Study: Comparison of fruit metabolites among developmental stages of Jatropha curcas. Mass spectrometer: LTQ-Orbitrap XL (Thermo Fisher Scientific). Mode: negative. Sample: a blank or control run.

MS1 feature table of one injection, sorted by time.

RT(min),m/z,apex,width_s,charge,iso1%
52.35,577.478,3.9e4,14,-,-
52.35,188.678,3.2e4,99,-,-
52.38,577.492,5.0e4,36,-,-
52.38,124.980,4.8e4,101,-,-
52.38,537.291,4.5e4,52,-,-
52.38,577.532,3.8e4,14,-,-
52.38,529.285,3.7e4,14,-,-
52.38,1146.635,3.4e4,9,-,-
52.41,1322.649,5.1e4,94,-,-
52.41,784.406,4.5e4,31,-,-
52.41,708.534,4.4e4,32,-,-
52.41,585.347,4.0e4,18,-,-
52.41,455.373,3.9e4,43,-,-
52.41,1380.943,3.6e4,25,-,-
52.41,994.641,3.4e4,13,-,-
52.45,577.434,5.5e4,25,-,-
52.45,869.447,4.9e4,41,-,-
52.45,725.560,4.8e4,40,-,-
52.45,966.426,4.8e4,13,-,-
52.45,569.363,3.2e4,22,-,-
52.45,300.262,2.9e4,18,-,-
52.48,520.321,4.5e4,16,-,-
52.48,948.425,4.4e4,13,-,-
52.48,1087.841,4.1e4,22,1,85
52.48,775.271,2.9e4,31,-,-
52.50,577.400,5.1e4,34,-,-
52.50,572.065,3.6e4,11,-,-
52.50,797.571,3.4e4,18,-,-
52.50,1086.821,3.4e4,22,-,-
52.50,306.108,3.3e4,14,-,-
52.53,766.557,6.7e4,176,-,-
52.53,780.518,6.2e4,72,-,-
52.53,514.305,5.8e4,11,-,-
52.53,349.098,5.6e4,43,-,-
52.53,1141.719,5.3e4,23,-,-
52.53,908.370,4.6e4,36,-,-
52.53,702.542,4.1e4,20,-,-
52.53,648.344,4.0e4,18,-,-
52.53,635.285,3.3e4,38,-,-
52.56,1200.687,4.8e4,22,-,-
52.56,1272.702,4.3e4,31,-,-
52.60,220.965,5.3e4,50,-,-
52.60,389.248,4.1e4,11,-,-
52.60,1405.944,3.2e4,31,-,-
52.63,348.095,4.8e4,40,-,-
52.63,903.563,4.3e4,18,-,-
52.63,466.301,3.7e4,18,-,-
52.63,1114.817,3.3e4,27,-,-
52.66,743.508,4.0e4,25,-,-
52.66,577.201,3.7e4,22,-,-
52.69,198.963,7.1e4,23,-,-
52.69,577.296,5.6e4,40,-,-
52.69,220.967,3.9e4,40,-,-
52.69,1020.439,3.8e4,14,-,-
52.69,1327.044,3.6e4,36,-,-
52.69,443.259,3.5e4,31,-,-
52.69,852.604,3.5e4,29,-,-
52.69,717.582,3.3e4,31,-,-
52.72,577.278,5.3e4,23,-,-
52.72,1078.842,4.2e4,43,-,-
52.72,506.378,3.6e4,29,-,-
52.72,592.048,2.8e4,16,-,-
52.72,451.290,2.8e4,18,-,-
52.74,774.384,5.1e4,40,-,-
52.74,966.436,4.1e4,20,-,-
52.74,304.098,3.9e4,18,-,-
52.77,528.293,6.9e4,36,-,-
52.77,598.315,6.4e4,49,-,-
52.77,577.237,5.0e4,14,-,-
52.77,577.247,4.4e4,16,-,-
52.77,1113.816,3.8e4,34,-,-
52.77,777.267,3.4e4,27,-,-
52.77,1019.714,3.2e4,18,-,-
52.81,632.230,6.1e4,105,-,-
52.81,440.279,4.3e4,32,-,-
52.81,311.168,3.0e4,16,-,-
52.84,896.583,5.2e4,70,-,-
52.84,642.575,4.5e4,43,-,-
52.87,1077.838,5.1e4,90,-,-
52.87,1360.173,4.2e4,14,-,-
52.90,584.354,6.7e4,14,-,-
52.90,994.688,6.1e4,40,-,-
52.90,652.301,6.1e4,65,-,-
52.90,577.325,5.9e4,18,-,-
52.90,545.287,4.5e4,51,-,-
52.90,520.254,4.2e4,42,-,-
52.90,577.306,3.3e4,16,-,-
52.93,577.373,4.9e4,23,-,-
52.93,577.170,4.4e4,13,-,-
52.93,1198.738,4.3e4,23,-,-
52.93,505.231,4.2e4,23,-,-
52.95,218.957,5.4e4,22,-,-
52.95,160.959,4.5e4,9,-,-
52.95,831.333,4.1e4,14,-,-
52.95,1008.693,3.0e4,14,-,-
52.98,1036.840,7.0e4,115,-,-
52.98,725.544,4.5e4,9,-,-
52.98,827.436,3.8e4,31,-,-
52.98,886.553,3.5e4,14,-,-
53.02,899.755,5.7e4,34,-,-
53.02,577.457,5.2e4,13,-,-
53.02,1200.688,4.6e4,11,-,-
53.02,961.475,4.5e4,43,-,-
53.02,455.278,3.5e4,18,-,-
53.02,1412.083,3.2e4,20,-,-
53.02,188.734,3.1e4,29,-,-
53.05,661.328,5.2e4,77,-,-
53.05,1012.577,5.1e4,34,-,-
53.05,698.296,4.5e4,107,-,-
53.05,657.279,4.4e4,49,-,-
53.05,642.556,3.7e4,13,-,-
53.05,244.145,3.0e4,14,-,-
53.08,464.270,3.8e4,42,-,-
53.08,165.954,3.2e4,11,-,-
53.11,514.304,4.8e4,20,-,-
53.11,439.378,4.4e4,49,-,-
53.11,784.404,3.9e4,20,-,-
53.11,739.466,3.6e4,16,-,-
53.11,1135.654,3.0e4,24,-,-
53.14,1141.720,4.0e4,36,-,-
53.14,327.860,3.4e4,25,-,-
53.14,700.293,3.3e4,14,-,-
53.17,577.490,5.6e4,11,-,-
53.17,852.605,4.3e4,24,-,-
53.17,625.254,4.2e4,47,-,-
53.17,1020.439,3.4e4,27,-,-
53.17,1088.841,3.3e4,22,-,-
53.17,756.562,3.0e4,11,-,-
53.20,760.376,5.3e4,56,-,-
53.20,837.609,4.7e4,85,-,-
53.20,699.217,4.3e4,29,-,-
53.20,830.547,4.2e4,80,-,-
53.23,520.331,4.4e4,9,-,-
53.23,1273.706,3.9e4,11,-,-
53.23,852.513,3.5e4,22,-,-
53.26,1285.153,4.3e4,36,-,-
53.26,220.954,3.5e4,14,-,-
53.26,840.576,3.3e4,11,-,-
53.29,764.594,6.5e4,85,-,-
53.29,941.837,5.3e4,45,-,-
53.29,601.344,5.2e4,143,-,-
53.29,593.353,4.5e4,70,-,-
53.29,577.476,4.3e4,18,-,-
53.29,577.547,4.2e4,27,-,-
53.29,555.312,4.2e4,45,-,-
53.29,405.263,3.8e4,15,-,-
53.32,519.318,6.3e4,63,1,43
53.32,948.421,4.7e4,20,-,-
53.32,795.528,4.4e4,53,-,-
53.32,791.607,3.6e4,15,-,-
53.32,577.284,3.3e4,15,-,-
53.35,844.533,6.1e4,16,-,-
53.35,702.453,4.3e4,31,-,-
53.35,445.249,3.4e4,15,-,-
53.38,1087.841,5.2e4,16,-,-
53.38,1272.700,4.6e4,29,-,-
53.38,832.531,3.3e4,16,-,-
53.38,784.404,3.2e4,11,-,-
53.38,1411.079,2.9e4,9,-,-
53.41,381.337,3.6e4,22,-,-
53.41,577.254,2.9e4,16,-,-
53.44,630.959,6.8e4,63,-,-
53.44,218.957,5.5e4,11,-,-
53.44,759.387,4.8e4,51,-,-
53.44,1086.823,4.1e4,27,-,-
53.47,725.560,5.8e4,51,-,-
53.47,521.253,5.5e4,83,-,-
53.50,649.337,6.1e4,153,-,-
53.50,577.266,5.5e4,31,-,-
53.50,707.307,4.9e4,123,-,-
53.50,327.852,3.2e4,38,-,-
53.53,446.235,5.3e4,16,-,-
53.53,1077.837,5.0e4,34,-,-
53.53,443.258,4.1e4,16,-,-
53.53,1135.656,3.7e4,15,-,-
53.56,775.469,4.6e4,13,-,-
53.56,1112.820,4.0e4,27,-,-
53.56,762.310,3.7e4,52,-,-
53.56,989.832,3.0e4,22,-,-
53.59,896.582,4.5e4,11,-,-
53.59,964.503,3.7e4,20,-,-
53.62,1009.775,5.1e4,25,-,-
53.62,295.174,3.8e4,33,-,-
53.62,309.173,3.0e4,27,-,-
53.65,767.533,4.7e4,25,-,-
53.65,833.330,3.1e4,13,-,-
53.68,555.229,4.8e4,31,-,-
53.68,831.333,4.0e4,25,-,-
53.68,577.451,3.1e4,16,-,-
53.71,577.325,5.1e4,29,-,-
53.71,220.966,4.7e4,34,-,-
53.71,886.554,4.7e4,60,1,62
53.71,439.378,4.6e4,16,-,-
53.71,577.127,4.5e4,7,-,-
53.71,577.208,3.6e4,22,-,-
53.71,962.648,3.3e4,16,-,-
53.74,571.071,3.6e4,16,-,-
53.77,577.245,5.4e4,15,-,-
53.77,803.509,4.1e4,11,-,-
53.77,840.575,3.2e4,25,-,-
